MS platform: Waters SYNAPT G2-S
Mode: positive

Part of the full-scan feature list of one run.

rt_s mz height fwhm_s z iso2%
137 320.054 9.5e2 13 - -
137 284.110 9.2e2 20 - -
137 161.047 7.8e2 23 - -
137 215.051 7.4e2 31 - -
137 328.992 6.3e2 14 - -
137 321.137 6.1e2 8 - -
137 373.095 4.7e2 7 - -
137 183.023 4.6e2 10 - -
137 176.983 4.3e2 9 - -
137 293.082 4.2e2 9 - -
138 259.078 4.5e3 19 - -
138 350.065 2.2e3 14 - -
138 132.026 1.8e3 35 - -
138 316.058 1.4e3 38 - -
138 123.021 1.1e3 27 - -
138 104.013 9.4e2 29 - -
138 353.090 8.7e2 15 - -
138 139.979 5.8e2 16 - -
138 174.991 5.1e2 5 - -
138 254.994 4.2e2 10 - -
138 241.016 4.1e2 8 - -
139 272.044 2.1e3 18 - -
139 273.042 1.4e3 12 - -
139 207.027 1.4e3 35 - -
139 235.076 1.3e3 17 - -
139 290.121 1.3e3 11 - -
139 201.993 1.0e3 44 - -
139 209.026 8.9e2 9 - -
139 261.069 7.3e2 8 - -
139 185.092 6.1e2 15 - -
139 377.102 5.8e2 10 - -
139 209.042 5.4e2 10 - -
139 272.029 4.8e2 12 - -
140 173.066 2.4e3 23 1 -
140 374.063 6.4e2 21 - -
140 339.131 6.0e2 12 - -
140 201.074 5.9e2 16 - -
140 323.127 5.0e2 12 - -
141 104.031 2.1e3 13 - -
141 267.102 1.9e3 17 - -
141 225.021 1.4e3 17 - -
141 317.031 1.1e3 11 - -
141 170.070 8.4e2 10 - -
141 277.021 6.4e2 10 - -
141 182.972 6.0e2 7 - -
141 379.021 5.8e2 14 - -
141 144.980 5.8e2 38 - -
141 245.053 5.4e2 11 - -
141 323.060 5.2e2 9 - -
141 129.013 5.0e2 29 - -
142 205.016 4.2e3 17 - -
142 302.992 3.7e3 16 - -
142 235.048 2.8e3 17 - -
142 219.071 1.8e3 12 - -
142 283.047 1.1e3 7 - -
142 175.056 7.9e2 11 - -
142 115.007 7.2e2 9 - -
142 156.994 6.8e2 24 - -
142 157.105 6.7e2 10 - -
142 285.085 5.3e2 7 - -
142 302.100 5.3e2 7 - -
142 239.038 5.3e2 7 - -
142 269.062 5.1e2 22 - -
142 136.972 5.1e2 21 - -
142 309.001 4.9e2 7 - -
142 437.062 4.7e2 10 - -
142 291.003 4.5e2 7 - -
144 140.082 1.7e3 8 - -
144 201.035 7.1e2 36 - -
144 341.049 7.0e2 21 - -
144 116.026 6.0e2 15 - -
144 296.050 5.1e2 26 - -
144 163.027 5.0e2 17 - -
145 257.060 1.3e3 25 - -
145 277.035 1.1e3 25 - -
145 203.022 7.7e2 46 - -
145 273.027 7.0e2 12 - -
145 244.088 6.8e2 27 - -
145 170.052 6.3e2 23 - -
145 246.019 4.8e2 12 - -
145 166.979 4.6e2 13 - -
146 337.080 2.1e3 39 - -
146 189.061 1.7e3 31 - -
146 436.059 1.3e3 33 - -
146 204.008 1.2e3 10 - -
146 294.037 8.7e2 31 - -
146 197.007 7.5e2 14 - -
146 271.078 6.9e2 37 - -
146 264.101 6.8e2 28 - -
146 185.997 5.7e2 30 - -
146 290.975 5.3e2 11 - -
146 388.975 5.0e2 13 - -
146 322.960 4.7e2 7 - -
147 279.074 3.5e3 23 - -
147 184.990 2.0e3 18 - -
147 171.024 1.7e3 58 - -
147 306.986 9.2e2 24 - -
147 169.017 9.2e2 27 - -
147 299.982 7.9e2 25 - -
147 287.988 5.7e2 20 - -
147 267.034 5.6e2 10 - -
147 169.967 5.6e2 19 - -
147 363.047 5.2e2 12 - -
147 209.026 5.1e2 28 - -
147 215.052 4.5e2 15 - -
147 171.033 4.3e2 8 - -
148 112.991 5.2e3 31 - -
148 128.964 4.0e3 31 - -
148 172.052 1.5e3 13 - -
148 112.969 8.3e2 27 - -
148 304.973 7.0e2 20 - -
148 232.074 6.9e2 26 - -
148 331.099 6.6e2 40 - -
148 412.185 6.5e2 18 - -
148 270.965 5.0e2 10 - -
148 299.967 4.4e2 17 - -
149 171.049 3.5e3 20 - -
149 277.059 3.0e3 40 - -
149 194.991 1.7e3 33 - -
149 234.037 1.6e3 16 - -
149 247.106 1.2e3 19 - -
149 154.042 1.0e3 31 - -
149 255.016 8.4e2 22 - -
149 278.004 6.1e2 16 - -
149 284.944 4.9e2 15 - -
150 263.097 3.1e3 19 - -
150 249.006 1.8e3 34 - -
150 234.018 1.7e3 51 - -
150 287.071 1.2e3 12 - -
150 343.066 9.3e2 22 - -
150 287.007 8.6e2 8 - -
150 276.026 7.9e2 7 - -
150 188.047 7.8e2 22 - -
150 437.131 6.7e2 6 - -
150 291.045 6.0e2 17 - -
150 265.022 5.9e2 26 - -
150 219.016 4.7e2 15 - -
150 205.038 4.6e2 8 - -
150 303.974 4.4e2 12 - -
151 321.115 5.1e3 11 - -
151 155.089 4.0e3 23 - -
151 373.057 3.9e3 37 - -
151 243.071 3.1e3 7 1 -
151 381.106 2.6e3 9 - -
151 303.102 2.5e3 13 - -
151 131.036 1.9e3 16 - -
151 209.007 1.9e3 16 - -
151 229.065 1.6e3 15 - -
151 382.980 1.3e3 15 - -
151 377.050 1.2e3 20 - -
151 211.008 1.1e3 37 - -
151 201.005 1.1e3 41 - -
151 332.057 9.5e2 7 - -
151 169.035 8.0e2 27 - -
151 228.956 7.4e2 13 - -
151 355.068 6.3e2 8 - -
151 139.033 6.2e2 15 - -
151 281.099 6.1e2 22 - -
151 127.007 4.8e2 13 - -
151 306.087 4.7e2 11 - -
151 320.053 4.1e2 8 - -
152 433.076 6.0e3 13 - -
152 172.067 5.7e3 36 - -
152 247.049 3.9e3 44 - -
152 295.047 3.8e3 21 - -
152 103.023 3.4e3 19 - -
152 231.072 2.9e3 41 - -
152 196.979 2.5e3 26 - -
152 262.013 2.4e3 12 - -
152 117.013 2.3e3 298 - -
152 367.003 2.1e3 13 - -
152 275.021 1.8e3 8 - -
152 221.011 1.6e3 18 - -
152 317.025 1.1e3 11 - -
152 277.022 9.3e2 9 - -
152 100.969 9.0e2 37 - -
152 197.005 8.9e2 11 - -
152 113.060 7.9e2 25 - -
152 155.038 7.7e2 19 - -
152 317.084 7.1e2 21 - -
152 253.010 7.0e2 11 - -
152 237.024 6.5e2 10 - -
152 215.049 6.5e2 6 - -
152 228.027 6.3e2 19 - -
152 191.009 6.1e2 10 - -
152 311.035 6.0e2 22 - -
152 297.045 6.0e2 12 - -
152 352.043 5.4e2 11 - -
152 258.019 4.8e2 14 - -
152 178.997 4.5e2 10 - -
153 371.077 5.1e3 10 1 19
153 265.086 4.4e3 20 - -
153 411.182 3.9e3 16 - -
153 238.977 3.7e3 38 1 34
153 158.093 3.6e3 12 - -
153 350.065 3.6e3 11 - -
153 169.990 2.3e3 21 - -
153 263.020 1.8e3 12 - -
153 259.049 1.5e3 11 - -
153 341.071 1.5e3 11 - -
153 191.050 1.4e3 45 - -
153 375.052 1.4e3 5 - -
153 284.108 1.3e3 11 - -
153 349.078 1.2e3 6 - -
153 298.981 1.2e3 33 - -
153 168.055 1.0e3 15 - -
153 279.051 9.7e2 8 - -
153 250.024 8.2e2 9 - -
153 294.042 7.6e2 7 - -
153 398.061 7.3e2 34 - -
153 317.050 6.8e2 9 - -
153 236.015 6.2e2 29 - -
153 419.078 5.7e2 10 - -
153 183.021 5.7e2 20 - -
153 254.985 5.1e2 8 - -
153 198.996 4.3e2 6 - -
153 282.967 4.3e2 5 - -
154 153.040 4.5e3 18 - -
154 247.075 3.7e3 21 - -
154 180.074 3.2e3 10 - -
154 130.979 1.7e3 21 - -
154 205.000 1.6e3 35 - -
154 323.090 1.5e3 35 - -
154 144.959 1.4e3 25 - -
154 337.088 1.4e3 5 - -
154 277.041 8.5e2 9 - -
154 327.015 6.6e2 9 - -
154 232.072 6.0e2 5 - -
154 280.078 5.4e2 17 - -
154 189.074 5.0e2 11 - -
154 275.072 4.8e2 9 - -
154 171.150 4.0e2 27 - -
155 187.045 2.6e3 114 - -
155 247.103 1.5e3 16 - -
155 383.085 1.4e3 24 - -
155 273.093 8.1e2 14 - -
155 299.977 7.6e2 8 - -
155 140.041 6.3e2 19 - -
155 341.050 6.3e2 11 - -
156 307.068 2.5e3 8 - -
156 315.051 1.5e3 19 - -
156 437.124 1.3e3 14 - -
156 288.997 1.1e3 15 - -
156 245.068 9.5e2 14 - -
156 225.002 9.2e2 19 - -
156 157.035 8.3e2 25 - -
156 163.978 7.2e2 61 - -
156 237.028 7.2e2 29 - -
156 136.027 5.5e2 36 - -
156 272.026 5.4e2 6 - -
156 139.041 5.3e2 24 - -
156 129.968 4.8e2 8 - -
157 215.001 1.3e3 5 - -
157 368.991 6.6e2 9 - -
157 261.072 4.1e2 4 - -
158 218.995 1.0e3 53 - -
158 246.006 4.3e2 20 - -
159 189.034 1.7e3 107 - -
159 110.012 6.2e2 16 - -
159 438.041 6.2e2 28 - -
159 256.048 6.2e2 16 - -
159 246.133 5.4e2 6 - -
159 315.020 4.4e2 7 - -
159 213.033 4.4e2 13 - -
160 201.073 1.5e3 10 - -
160 210.986 1.2e3 30 - -
160 203.089 8.7e2 12 - -
160 307.060 8.7e2 27 - -
160 285.039 8.2e2 11 - -
160 406.934 7.3e2 18 - -
160 231.045 6.9e2 9 - -
160 263.995 6.4e2 9 - -
160 143.970 6.2e2 21 - -
161 335.131 2.7e3 19 1 -
161 283.045 1.6e3 44 - -
161 368.982 1.4e3 23 - -
161 228.083 7.9e2 26 - -
161 181.980 7.8e2 9 - -
161 421.070 6.7e2 10 - -
161 220.037 6.4e2 29 - -
161 155.975 6.1e2 28 - -
161 331.099 5.5e2 22 - -
161 354.023 4.7e2 8 - -
161 406.943 4.6e2 9 - -
161 261.002 4.2e2 19 - -
162 206.995 3.5e3 119 - -
162 143.029 1.3e3 33 - -
162 287.028 8.0e2 9 - -
162 127.024 7.8e2 45 - -
162 385.064 6.8e2 18 - -
162 319.140 6.4e2 11 - -
162 232.970 6.3e2 13 - -
162 289.089 5.6e2 67 - -
162 182.042 5.5e2 22 - -
162 182.965 5.4e2 11 - -
162 101.008 4.7e2 55 - -
162 158.974 4.7e2 24 - -
162 245.049 4.3e2 29 - -
162 421.078 4.3e2 7 - -
164 267.065 4.5e3 268 1 -
164 177.034 1.4e3 61 - -
164 319.024 1.2e3 10 - -
164 162.053 1.1e3 5 - -
164 224.997 9.7e2 15 - -
164 174.076 8.1e2 17 - -
164 242.936 7.4e2 17 - -
164 182.973 7.1e2 20 - -
164 141.032 7.0e2 16 - -
164 170.537 6.6e2 15 - -
164 308.962 6.1e2 14 - -
164 145.977 5.1e2 33 - -
164 140.987 4.8e2 9 - -
164 419.026 4.6e2 28 - -
164 329.006 4.5e2 19 - -
165 120.954 1.4e3 77 - -
165 277.037 1.2e3 16 - -
165 118.921 9.6e2 110 - -
165 202.998 9.1e2 7 - -
165 157.069 8.5e2 18 - -
165 164.987 7.6e2 12 - -
165 260.035 7.5e2 10 - -
165 249.041 6.0e2 18 - -
165 377.038 5.5e2 21 - -
165 219.017 4.9e2 26 - -
165 422.901 4.9e2 17 - -
165 156.958 4.5e2 12 - -
165 231.039 4.4e2 9 - -
165 289.128 4.3e2 9 - -
166 242.954 1.4e3 52 - -
166 249.117 9.1e2 16 - -
166 377.030 8.4e2 21 - -
166 287.985 8.0e2 25 - -
166 279.043 7.6e2 6 - -
166 218.995 7.2e2 51 - -
166 134.995 5.4e2 67 - -
166 287.071 5.4e2 15 - -
166 289.086 5.3e2 16 - -
166 295.012 5.2e2 22 - -
166 250.879 5.0e2 15 - -
167 140.023 1.1e3 34 - -
167 261.070 1.0e3 12 - -
167 359.041 1.0e3 21 - -
167 181.977 9.6e2 32 - -
167 249.119 8.3e2 12 - -
167 243.953 8.2e2 13 - -
167 251.107 7.6e2 17 - -
167 287.003 7.5e2 10 - -
167 175.920 7.3e2 93 - -
167 204.978 6.6e2 26 - -
167 229.054 5.7e2 12 - -
167 155.038 4.5e2 11 - -
167 133.052 4.2e2 10 - -
168 176.047 1.4e3 21 - -
168 233.072 6.5e2 7 - -
168 229.126 6.4e2 21 - -
168 122.013 6.1e2 28 - -
168 271.074 5.1e2 13 - -
168 142.970 5.0e2 11 - -
168 232.130 4.9e2 15 - -
168 325.076 4.1e2 7 - -
169 214.002 3.6e3 106 - -
169 203.077 2.0e3 18 - -
169 177.042 1.5e3 14 - -
169 265.095 1.2e3 10 - -
169 157.083 1.1e3 15 - -
169 237.003 9.6e2 29 - -
169 129.022 5.6e2 15 - -
169 230.982 4.6e2 10 - -
169 375.125 4.4e2 19 - -
169 253.010 4.1e2 5 - -
170 255.048 2.7e3 18 - -
170 161.980 1.8e3 131 - -
170 287.024 1.4e3 18 - -
170 279.000 9.4e2 15 - -
170 177.045 8.2e2 26 - -
170 211.009 8.1e2 15 - -
170 232.972 7.6e2 65 - -
170 257.044 7.1e2 11 - -
170 217.091 6.9e2 17 - -
170 269.030 6.5e2 13 - -
170 302.078 6.5e2 41 - -
170 204.077 5.7e2 9 - -
170 236.021 5.5e2 20 - -
170 277.025 4.9e2 13 - -
170 226.995 4.5e2 13 - -
170 201.034 4.3e2 17 - -
170 300.959 4.2e2 14 - -
171 219.054 3.5e3 33 1 -
171 283.047 1.6e3 7 - -
171 161.041 1.4e3 47 - -
171 333.119 7.8e2 14 - -
171 245.953 7.7e2 59 - -
171 235.028 6.8e2 23 - -
171 245.982 6.3e2 45 - -
171 359.077 5.5e2 16 - -
171 187.973 5.4e2 12 - -
171 271.079 5.1e2 22 - -
171 244.060 4.8e2 17 - -
171 327.014 4.7e2 34 - -
171 313.013 4.6e2 7 - -
